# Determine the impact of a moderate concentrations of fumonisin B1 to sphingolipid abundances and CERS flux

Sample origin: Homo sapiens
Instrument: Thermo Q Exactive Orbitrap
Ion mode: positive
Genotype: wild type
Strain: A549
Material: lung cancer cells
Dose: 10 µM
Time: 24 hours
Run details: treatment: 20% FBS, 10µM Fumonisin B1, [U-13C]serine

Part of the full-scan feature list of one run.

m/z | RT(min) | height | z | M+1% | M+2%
554.464 | 8.32 | 5.8e5 | 1 | 32 | 4
311.295 | 8.33 | 3.1e5 | 1 | 21 | -
550.388 | 8.34 | 8.7e5 | 1 | 29 | 5
436.356 | 8.34 | 1.7e5 | 1 | 26 | -
572.370 | 8.34 | 1.6e5 | 1 | 31 | -
788.611 | 8.35 | 2.9e5 | 1 | 48 | 14
565.401 | 8.39 | 2.0e5 | 1 | 30 | -
543.419 | 8.40 | 9.7e5 | 1 | 28 | 5
303.290 | 8.41 | 4.4e5 | 1 | 17 | -
320.316 | 8.41 | 2.8e5 | 1 | 19 | -
325.272 | 8.41 | 2.4e5 | 1 | 16 | -
327.290 | 8.41 | 2.3e5 | - | - | -
510.438 | 8.41 | 4.2e5 | 1 | 27 | -
495.442 | 8.42 | 1.8e5 | 1 | 27 | -
744.585 | 8.43 | 2.9e5 | 1 | 45 | -
706.467 | 8.43 | 2.2e5 | 1 | 44 | -
538.388 | 8.44 | 2.3e5 | 1 | 31 | -
501.372 | 8.48 | 3.8e5 | 1 | 29 | -
360.353 | 8.48 | 2.2e5 | 1 | 22 | -
700.558 | 8.51 | 2.8e5 | 1 | 35 | -
466.411 | 8.52 | 3.2e5 | 1 | 26 | -
459.266 | 8.57 | 7.0e5 | 1 | 23 | -
508.377 | 8.57 | 5.8e5 | 1 | 27 | -
651.382 | 8.57 | 3.8e5 | 1 | 37 | -
656.531 | 8.58 | 2.7e5 | 1 | 40 | -
538.387 | 8.61 | 6.8e5 | 1 | 25 | -
542.413 | 8.61 | 5.9e5 | - | - | -
623.359 | 8.61 | 4.6e5 | 1 | 24 | 28
498.452 | 8.61 | 3.3e5 | 1 | 31 | -
439.318 | 8.61 | 3.1e5 | - | - | -
475.413 | 8.61 | 2.1e5 | - | - | -
731.693 | 8.61 | 1.7e5 | - | - | -
357.147 | 8.61 | 1.7e5 | - | - | -
693.455 | 8.61 | 1.6e5 | - | - | -
506.327 | 8.62 | 9.1e5 | 1 | 28 | -
560.369 | 8.62 | 8.5e5 | 1 | 23 | -
564.394 | 8.62 | 7.2e5 | - | - | -
581.374 | 8.62 | 7.0e5 | 1 | 33 | -
635.497 | 8.62 | 6.6e5 | 1 | 36 | 14
503.407 | 8.62 | 5.9e5 | 1 | 37 | -
530.359 | 8.62 | 4.5e5 | 1 | 29 | -
383.283 | 8.62 | 2.7e5 | - | - | -
481.425 | 8.62 | 2.6e5 | 1 | 38 | -
463.413 | 8.62 | 2.6e5 | 1 | 30 | -
422.384 | 8.62 | 2.4e5 | - | - | -
371.163 | 8.62 | 2.3e5 | - | - | -
673.363 | 8.62 | 2.3e5 | 1 | 40 | -
770.599 | 8.62 | 2.0e5 | 1 | 59 | -
497.382 | 8.62 | 2.0e5 | - | - | -
397.147 | 8.62 | 1.9e5 | - | - | -
365.277 | 8.62 | 1.8e5 | - | - | -
440.322 | 8.62 | 1.8e5 | - | - | -
421.329 | 8.62 | 1.7e5 | - | - | -
617.512 | 8.62 | 1.6e5 | 1 | 62 | -
505.387 | 8.62 | 1.5e5 | - | - | -
532.374 | 8.62 | 7.2e5 | 1 | 30 | -
613.515 | 8.62 | 5.4e5 | 1 | 47 | -
510.392 | 8.62 | 4.9e5 | 1 | 36 | -
517.423 | 8.62 | 3.9e5 | 1 | 38 | -
546.353 | 8.62 | 2.7e5 | 1 | 34 | -
607.498 | 8.62 | 2.6e5 | 1 | 32 | -
629.479 | 8.62 | 2.3e5 | 1 | 41 | -
667.555 | 8.62 | 2.3e5 | 1 | 54 | -
505.423 | 8.62 | 2.1e5 | 1 | 31 | -
591.533 | 8.62 | 2.1e5 | - | - | -
443.341 | 8.62 | 1.8e5 | - | - | -
461.397 | 8.62 | 1.7e5 | - | - | -
345.217 | 8.62 | 1.6e5 | - | - | -
307.261 | 8.63 | 6.2e5 | 1 | 20 | -
447.381 | 8.63 | 2.3e5 | 1 | 32 | -
689.536 | 8.63 | 2.2e5 | 1 | 44 | -
561.450 | 8.63 | 2.1e5 | 1 | 33 | -
541.421 | 8.63 | 2.1e5 | - | - | -
891.770 | 8.63 | 1.7e5 | 1 | 64 | -
353.285 | 8.63 | 1.7e5 | - | - | -
394.329 | 8.63 | 1.6e5 | - | - | -
615.456 | 8.63 | 1.5e5 | 2 | 60 | -
711.635 | 8.63 | 1.5e5 | 1 | 58 | -
736.648 | 8.64 | 1.6e5 | 1 | 56 | -
575.465 | 8.65 | 7.1e5 | 1 | 34 | -
628.195 | 8.65 | 6.5e5 | 1 | 49 | 37
308.143 | 8.65 | 1.9e5 | - | - | -
369.352 | 8.66 | 1.1e6 | 1 | 29 | -
533.455 | 8.66 | 7.5e5 | 1 | 40 | -
360.352 | 8.66 | 4.4e5 | 1 | 26 | -
511.283 | 8.66 | 3.6e5 | 1 | 34 | -
457.193 | 8.66 | 3.6e5 | 1 | 28 | -
393.298 | 8.66 | 2.4e5 | - | - | -
436.264 | 8.66 | 2.3e5 | 1 | 38 | -
539.328 | 8.66 | 1.5e5 | - | - | -
407.313 | 8.67 | 3.8e5 | 1 | 26 | -
612.505 | 8.67 | 2.8e5 | - | - | -
480.311 | 8.67 | 2.8e5 | 1 | 39 | -
488.311 | 8.67 | 2.5e5 | 1 | 32 | -
355.070 | 8.67 | 2.1e5 | - | - | -
463.376 | 8.67 | 2.0e5 | - | - | -
589.481 | 8.67 | 1.9e5 | - | - | -
551.392 | 8.67 | 1.6e5 | - | - | -
545.336 | 8.68 | 1.1e6 | 1 | 26 | 5
483.361 | 8.68 | 1.6e5 | - | - | -
603.294 | 8.68 | 1.5e5 | - | - | -
466.330 | 8.69 | 6.8e5 | 1 | 33 | 22
500.365 | 8.69 | 1.7e5 | - | - | -
726.573 | 8.69 | 1.7e5 | 1 | 45 | -
510.293 | 8.69 | 1.5e5 | - | - | -
593.442 | 8.69 | 1.6e5 | 2 | 51 | -
439.358 | 8.74 | 2.5e5 | 1 | 42 | -
408.309 | 8.75 | 5.7e5 | 1 | 21 | -
568.479 | 8.75 | 1.9e5 | 1 | 34 | -
463.415 | 8.76 | 2.0e5 | - | - | -
682.548 | 8.77 | 1.7e5 | 1 | 36 | -
358.368 | 8.81 | 6.7e5 | 1 | 23 | -
363.253 | 8.81 | 3.3e5 | 1 | 24 | -
524.453 | 8.86 | 1.6e5 | 1 | 31 | -
417.219 | 8.88 | 2.6e5 | 1 | 29 | -
561.278 | 8.88 | 1.6e5 | 1 | 47 | -
340.394 | 8.88 | 1.5e5 | 1 | 24 | -
473.282 | 8.89 | 1.7e6 | 1 | 31 | 4
490.309 | 8.89 | 2.3e5 | 1 | 29 | -
393.373 | 8.89 | 1.8e5 | 1 | 30 | -
313.274 | 8.89 | 1.7e5 | 1 | 20 | -
992.748 | 8.93 | 1.6e5 | 1 | 65 | -
395.389 | 8.96 | 1.2e6 | 1 | 29 | 3
412.415 | 8.96 | 6.2e5 | 1 | 25 | -
417.371 | 8.96 | 2.5e5 | 1 | 25 | -
408.309 | 8.98 | 3.8e5 | 1 | 22 | -
948.721 | 8.99 | 2.2e5 | 1 | 50 | 19
474.314 | 9.02 | 1.9e5 | 1 | 26 | -
463.415 | 9.03 | 2.0e5 | 1 | 33 | -
552.403 | 9.03 | 6.8e5 | 1 | 25 | 4
379.319 | 9.05 | 2.6e5 | 1 | 26 | -
904.695 | 9.06 | 2.8e5 | 1 | 51 | 17
313.274 | 9.06 | 2.3e5 | 1 | 21 | -
355.321 | 9.06 | 2.2e5 | 1 | 20 | -
357.300 | 9.08 | 2.4e5 | 1 | 28 | -
379.282 | 9.09 | 2.2e5 | 1 | 20 | -
465.431 | 9.14 | 4.5e5 | 1 | 30 | -
860.668 | 9.14 | 3.7e5 | 1 | 50 | 12
447.420 | 9.14 | 3.1e5 | - | - | -
482.457 | 9.14 | 2.8e5 | 1 | 34 | -
487.413 | 9.15 | 2.0e5 | - | - | -
489.428 | 9.17 | 1.3e6 | 1 | 31 | 4
484.473 | 9.17 | 4.0e5 | 1 | 31 | -
467.446 | 9.17 | 3.7e5 | 1 | 33 | -
503.444 | 9.17 | 2.8e5 | 1 | 33 | -
381.298 | 9.18 | 1.4e6 | 1 | 19 | -
359.316 | 9.18 | 6.8e5 | 1 | 20 | -
341.305 | 9.18 | 6.0e5 | 1 | 20 | -
376.342 | 9.18 | 3.5e5 | 1 | 19 | -
449.436 | 9.18 | 2.0e5 | 1 | 28 | -
332.292 | 9.18 | 1.7e5 | 1 | 16 | -
310.310 | 9.19 | 7.2e5 | 1 | 19 | -
816.642 | 9.21 | 4.9e5 | 1 | 44 | 13
657.236 | 9.21 | 2.5e5 | 1 | 29 | -
927.461 | 9.21 | 1.6e5 | 2 | 99 | -
421.329 | 9.25 | 2.6e5 | 1 | 23 | -
327.290 | 9.25 | 1.7e5 | 1 | 21 | -
399.347 | 9.26 | 1.8e5 | 1 | 26 | -
772.615 | 9.27 | 5.1e5 | 1 | 41 | -
312.326 | 9.30 | 3.7e5 | 1 | 21 | -
559.470 | 9.30 | 1.7e5 | 1 | 37 | -
702.214 | 9.35 | 6.9e5 | 1 | 53 | 33
728.589 | 9.36 | 5.5e5 | 1 | 35 | 8
423.323 | 9.39 | 3.1e5 | 1 | 31 | -
342.337 | 9.42 | 2.6e5 | 1 | 21 | -
325.310 | 9.42 | 2.0e5 | 1 | 20 | -
313.321 | 9.43 | 6.4e5 | 1 | 19 | -
311.294 | 9.44 | 4.2e5 | 1 | 23 | -
684.563 | 9.44 | 4.9e5 | 1 | 37 | 8
393.298 | 9.44 | 1.8e5 | 1 | 22 | -
536.408 | 9.45 | 1.8e5 | 1 | 38 | -
561.486 | 9.46 | 2.4e5 | 1 | 43 | -
336.326 | 9.47 | 4.3e5 | 1 | 26 | -
538.423 | 9.49 | 3.5e5 | - | - | -
523.472 | 9.50 | 2.8e5 | - | - | -
545.454 | 9.51 | 2.8e5 | 1 | 42 | -
538.324 | 9.51 | 1.6e5 | - | - | -
494.361 | 9.51 | 8.5e5 | 1 | 31 | -
540.499 | 9.51 | 3.5e5 | - | - | -
360.326 | 9.52 | 3.5e5 | 1 | 26 | -
516.342 | 9.52 | 2.7e5 | - | - | -
640.536 | 9.53 | 6.5e5 | 1 | 35 | -
383.331 | 9.53 | 2.5e5 | - | - | -
437.346 | 9.53 | 2.0e5 | - | - | -
760.585 | 9.53 | 1.8e5 | - | - | -
926.818 | 9.53 | 1.8e5 | - | - | -
547.471 | 9.53 | 1.7e5 | - | - | -
658.511 | 9.53 | 1.6e5 | - | - | -
477.467 | 9.53 | 1.5e5 | - | - | -
422.326 | 9.53 | 1.5e5 | - | - | -
575.502 | 9.54 | 1.9e5 | 1 | 44 | -
664.457 | 9.54 | 1.7e5 | - | - | -
358.331 | 9.55 | 3.6e5 | - | - | -
819.517 | 9.56 | 1.0e6 | 1 | 61 | -
436.342 | 9.56 | 6.6e5 | - | - | -
325.126 | 9.56 | 5.0e5 | - | - | -
449.337 | 9.56 | 3.8e5 | 1 | 38 | -
408.311 | 9.56 | 3.6e5 | - | - | -
538.444 | 9.56 | 3.3e5 | - | - | -
663.454 | 9.57 | 3.7e5 | - | - | -
